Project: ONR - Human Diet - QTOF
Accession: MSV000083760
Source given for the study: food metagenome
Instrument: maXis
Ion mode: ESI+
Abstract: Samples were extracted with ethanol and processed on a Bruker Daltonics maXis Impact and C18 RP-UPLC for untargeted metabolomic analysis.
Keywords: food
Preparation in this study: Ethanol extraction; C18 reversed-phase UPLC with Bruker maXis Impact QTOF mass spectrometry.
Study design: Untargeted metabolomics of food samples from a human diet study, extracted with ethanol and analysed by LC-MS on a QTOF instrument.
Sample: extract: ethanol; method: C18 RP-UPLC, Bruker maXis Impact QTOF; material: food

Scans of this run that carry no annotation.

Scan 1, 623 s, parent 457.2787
Product m/z|intensity
123.041|59
137.057|64
165.054|45
179.067|44
181.084|92
184.886|55
237.106|70
267.118|51
325.163|61
457.277|999

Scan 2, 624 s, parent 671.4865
Product m/z|intensity
211.057|54
247.128|69
267.123|45
303.153|69
307.153|95
317.207|60
335.220|249
337.274|94
361.199|48
391.246|88
418.272|187
419.268|61
431.275|129
501.353|47
502.364|45
531.368|186
532.371|58
553.391|42
555.400|60
575.500|53
583.396|999
584.401|351
585.403|85
613.488|50
653.472|223
654.479|117
669.468|106
671.486|517

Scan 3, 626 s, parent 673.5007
Product m/z|intensity
177.091|6
223.099|8
293.137|7
335.220|91
336.223|27
337.232|21
339.292|15
391.246|52
393.256|19
418.272|6
532.366|6
533.383|7
543.366|13
544.360|6
559.407|10
574.496|7
575.501|25
576.503|13
577.526|9
583.399|31
584.405|8
652.474|7
653.470|8
670.414|9
670.470|41
671.386|8
671.482|48
673.502|999

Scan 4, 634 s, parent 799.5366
Product m/z|intensity
137.057|20
146.984|27
183.062|21
184.074|999
185.075|38
519.293|31
521.314|30
615.504|20
621.486|27
661.621|29
671.499|21
739.491|25
782.574|37
784.587|90
785.584|27
796.554|26
797.561|21
797.625|21
799.532|169

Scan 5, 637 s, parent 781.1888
Product m/z|intensity
181.081|23
184.073|768
223.065|71
224.067|30
225.067|20
266.994|20
281.053|38
285.008|47
286.013|28
299.063|50
300.063|71
301.062|25
342.018|43
343.015|58
355.070|158
356.072|114
357.070|133
358.074|34
361.028|58
371.098|22
373.098|30
429.091|25
431.086|29
446.125|26
599.517|22
778.568|31
779.510|23
781.185|999

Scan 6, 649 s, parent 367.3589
Product m/z|intensity
83.088|905
95.085|688
97.101|666
107.085|760
111.081|594
121.103|760
181.083|854
183.062|883
193.082|644
209.081|550
223.095|738
235.131|572
237.109|999
239.086|594
277.138|724
279.118|586
279.156|550
307.152|948
309.173|666
365.165|579

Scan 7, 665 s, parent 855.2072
Product m/z|intensity
149.044|59
223.063|83
224.063|39
225.044|37
266.997|39
282.050|33
285.008|38
297.083|46
299.063|130
300.063|51
301.062|53
341.014|46
342.018|64
355.073|208
356.069|200
357.069|168
358.064|35
359.032|57
360.027|59
361.027|36
371.098|94
372.102|85
373.098|89
374.099|42
429.093|73
430.086|35
431.093|79
855.206|999

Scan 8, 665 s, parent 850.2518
Product m/z|intensity
147.066|51
149.045|49
167.055|63
223.063|204
225.041|45
266.995|111
268.007|60
281.053|142
285.011|105
297.082|95
299.063|208
300.061|76
301.053|48
341.021|133
355.071|999
356.071|368
357.069|182
359.031|284
360.026|64
361.030|97
371.102|218
372.103|125
373.092|72
429.090|180
430.093|80
431.086|80
445.117|98
784.485|71

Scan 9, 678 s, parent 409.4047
Product m/z|intensity
163.072|226
175.148|212
177.088|318
179.069|262
181.088|237
195.099|248
205.088|430
207.101|324
219.098|271
221.077|220
221.115|237
223.095|332
235.127|363
237.108|519
277.144|497
281.103|229
291.227|212
321.181|240
337.128|229
340.359|999
341.365|399
349.162|285
349.199|385
407.207|558
407.279|500

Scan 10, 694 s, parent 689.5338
Product m/z|intensity
123.043|19
179.065|13
181.084|12
195.104|22
239.125|12
271.116|11
295.124|11
329.169|12
369.187|12
383.206|17
385.185|12
561.444|19
562.451|12
633.506|61
634.511|27
686.439|75
687.427|40
687.551|25
689.533|999

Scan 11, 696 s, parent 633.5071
Product m/z|intensity
123.043|36
137.059|25
181.083|30
197.083|21
209.083|17
211.087|21
217.105|22
237.111|17
255.119|33
269.134|17
277.141|26
278.192|17
293.138|17
305.172|19
321.241|18
377.265|49
572.508|17
630.534|19
631.450|42
631.490|66
631.543|33
633.507|999

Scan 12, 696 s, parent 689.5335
Product m/z|intensity
123.041|12
195.099|10
209.083|7
237.108|9
255.121|11
295.150|11
325.162|10
329.161|10
379.170|8
381.185|9
613.558|8
633.500|11
686.438|68
686.583|8
686.644|8
687.346|12
687.406|13
687.442|14
687.553|18
689.532|999

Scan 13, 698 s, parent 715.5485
Product m/z|intensity
80.948|24
124.938|26
239.091|26
341.160|30
385.190|41
655.596|25
659.524|193
660.523|91
661.531|27
712.430|35
713.372|53
713.489|43
713.605|38
715.549|999

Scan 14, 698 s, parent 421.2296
Product m/z|intensity
123.042|342
123.116|191
146.982|851
163.071|233
179.067|245
181.085|254
191.066|292
193.085|266
221.053|238
235.092|184
235.133|403
251.122|370
277.144|214
309.164|210
321.147|686
335.193|184
340.359|999
349.162|342
361.160|339
361.280|186
363.176|325
363.220|198
403.172|198
419.193|443
419.239|370
419.276|643
419.354|200

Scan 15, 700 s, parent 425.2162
Product m/z|intensity
123.042|471
163.073|304
165.090|329
177.087|605
191.106|317
193.082|409
221.110|360
223.093|431
237.111|686
249.116|239
253.111|279
277.141|239
279.156|242
283.113|301
295.148|264
309.131|326
340.360|999
341.367|629
351.181|289
423.206|738
425.215|564

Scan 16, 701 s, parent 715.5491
Product m/z|intensity
123.041|8
197.078|5
251.125|6
307.148|5
712.628|8
713.379|11
713.435|9
713.601|7
715.547|999

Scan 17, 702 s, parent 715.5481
Product m/z|intensity
195.099|17
197.079|13
277.177|12
295.154|12
659.520|46
660.528|20
712.608|11
713.363|20
713.451|18
713.553|15
713.626|22
715.548|999

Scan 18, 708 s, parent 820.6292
Product m/z|intensity
137.054|25
255.122|24
820.631|999

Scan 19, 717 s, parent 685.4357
Product m/z|intensity
685.436|999

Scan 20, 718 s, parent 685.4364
Product m/z|intensity
685.436|999

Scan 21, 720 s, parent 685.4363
Product m/z|intensity
685.436|999

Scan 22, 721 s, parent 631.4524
Product m/z|intensity
90.975|30
123.042|123
137.057|37
223.100|29
224.063|36
255.116|34
301.211|29
329.155|46
342.167|30
563.464|999
564.466|582
565.471|61
628.459|28
629.315|55
629.361|33
629.505|77

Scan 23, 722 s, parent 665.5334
Product m/z|intensity
123.043|14
163.074|12
165.091|9
181.080|10
223.095|15
233.115|11
295.151|11
311.298|47
325.164|12
351.174|16
383.138|14
439.203|18
495.265|113
496.275|30
551.330|51
552.330|10
607.392|41
608.398|17
662.543|46
663.336|16
663.407|12
663.463|20
663.556|47
665.533|999

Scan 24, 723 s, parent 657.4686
Product m/z|intensity
90.977|63
123.043|38
191.069|23
195.100|21
237.109|36
273.182|33
311.149|32
323.144|23
589.482|999
590.485|523
591.492|77
654.532|25
655.293|34
655.398|46
655.582|29

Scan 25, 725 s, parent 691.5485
Product m/z|intensity
137.061|5
209.080|5
559.523|7
597.480|7
688.440|9
688.530|6
689.456|8
691.548|999

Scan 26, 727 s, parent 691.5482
Product m/z|intensity
237.152|14
305.246|14
369.189|16
421.256|14
688.444|28
689.474|18
689.553|15
691.549|999

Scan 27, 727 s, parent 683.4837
Product m/z|intensity
123.047|35
209.076|40
237.109|37
251.127|45
615.493|999
616.499|469
617.503|105
618.500|36
681.561|42

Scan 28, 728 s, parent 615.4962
Product m/z|intensity
123.041|40
181.084|55
197.081|52
217.106|79
237.114|48
613.324|43
613.507|79
615.496|999

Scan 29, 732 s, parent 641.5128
Product m/z|intensity
123.043|70
308.156|45
311.299|85
312.298|57
639.347|50
639.405|139
641.512|999

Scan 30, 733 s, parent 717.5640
Product m/z|intensity
123.041|6
181.081|7
197.080|6
237.111|5
551.329|7
714.652|5
715.556|9
717.565|999

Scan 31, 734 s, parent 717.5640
Product m/z|intensity
123.041|12
195.100|14
205.084|14
715.444|19
717.565|999

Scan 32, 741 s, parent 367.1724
Product m/z|intensity
121.062|300
179.067|225
179.104|363
181.082|623
193.090|255
195.095|212
209.079|328
237.112|999
293.141|235
307.150|454
309.131|209
365.162|245
365.192|598
367.178|300

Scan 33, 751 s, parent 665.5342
Product m/z|intensity
123.042|61
197.078|48
211.096|49
221.117|37
251.128|39
265.107|42
311.303|81
319.157|37
323.140|48
353.192|41
409.289|113
551.324|80
662.408|38
663.459|142
665.532|999

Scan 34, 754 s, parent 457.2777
Product m/z|intensity
123.038|39
164.083|19
181.083|28
197.081|27
209.080|34
210.079|17
237.109|17
255.112|21
403.321|25
455.230|30
455.285|17
455.336|35
457.277|999

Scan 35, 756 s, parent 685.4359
Product m/z|intensity
181.083|76
195.097|47
207.100|37
209.083|38
223.093|53
235.130|64
237.108|54
239.127|52
269.136|46
293.176|43
311.149|37
329.160|38
627.531|38
683.428|123
683.628|63
685.434|999

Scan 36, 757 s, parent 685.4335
Product m/z|intensity
263.126|43
349.164|44
369.185|56
683.433|95
683.617|91
685.437|999

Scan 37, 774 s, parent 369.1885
Product m/z|intensity
123.041|958
137.058|524
177.086|564
179.069|475
193.084|761
195.100|340
237.109|999
255.119|403
367.171|493
367.212|703

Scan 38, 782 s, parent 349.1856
Product m/z|intensity
268.062|79
293.137|82
347.159|98
347.183|144
349.185|999

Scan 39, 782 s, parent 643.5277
Product m/z|intensity
101.075|29
195.096|28
217.104|38
253.106|38
283.269|36
337.161|33
339.290|62
353.197|29
361.268|41
640.408|41
641.335|56
641.590|41
643.526|999

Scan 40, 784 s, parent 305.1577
Product m/z|intensity
167.993|25
212.238|31
249.109|37
303.142|148
305.158|999

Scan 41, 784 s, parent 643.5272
Product m/z|intensity
123.044|69
179.103|50
181.086|113
209.080|93
217.106|74
640.939|48
641.343|139
643.531|999

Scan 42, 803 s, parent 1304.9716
Product m/z|intensity
622.026|24
681.958|31
683.954|235
684.945|45
685.945|80
686.955|31
701.960|999
702.963|177
703.961|460
704.971|73
711.958|291
712.967|35
713.960|89
714.950|22
1304.965|154

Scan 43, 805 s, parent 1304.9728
Product m/z|intensity
622.025|35
683.951|215
684.952|43
685.946|83
701.961|999
702.966|117
703.960|477
704.955|74
711.957|186
713.953|83
1304.968|205

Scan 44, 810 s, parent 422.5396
Product m/z|intensity
112.992|145
131.002|999
149.013|500
313.204|153
393.973|173

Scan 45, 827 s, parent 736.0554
Product m/z|intensity
115.035|47
131.002|240
149.013|86
167.027|45
377.022|90
602.029|61
622.028|459
623.035|71
644.009|999
645.017|187

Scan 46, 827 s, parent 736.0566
Product m/z|intensity
115.035|112
131.002|264
149.012|76
167.020|46
377.014|80
602.029|96
622.028|668
623.027|155
641.008|47
644.013|999
645.015|166

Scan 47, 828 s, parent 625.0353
Product m/z|intensity
393.971|24
455.987|20
475.993|25
477.990|43
540.006|114
558.018|34
622.029|999
623.032|182

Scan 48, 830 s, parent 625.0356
Product m/z|intensity
393.972|23
455.988|22
475.994|24
477.990|42
540.006|111
558.017|36
622.029|999
623.031|178

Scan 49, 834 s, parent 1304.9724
Product m/z|intensity
681.954|82
683.953|187
684.955|30
685.946|51
701.961|999
702.969|87
703.959|321
704.963|116
711.955|163
713.963|102

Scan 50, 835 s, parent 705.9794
Product m/z|intensity
370.930|53
602.017|168
603.024|69
622.027|102
644.011|999
645.016|131
705.982|283

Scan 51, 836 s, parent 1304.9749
Product m/z|intensity
644.004|56
681.965|51
683.939|162
685.949|42
701.963|999
702.960|141
703.962|373
704.955|53
711.959|166
712.972|42
1304.982|231
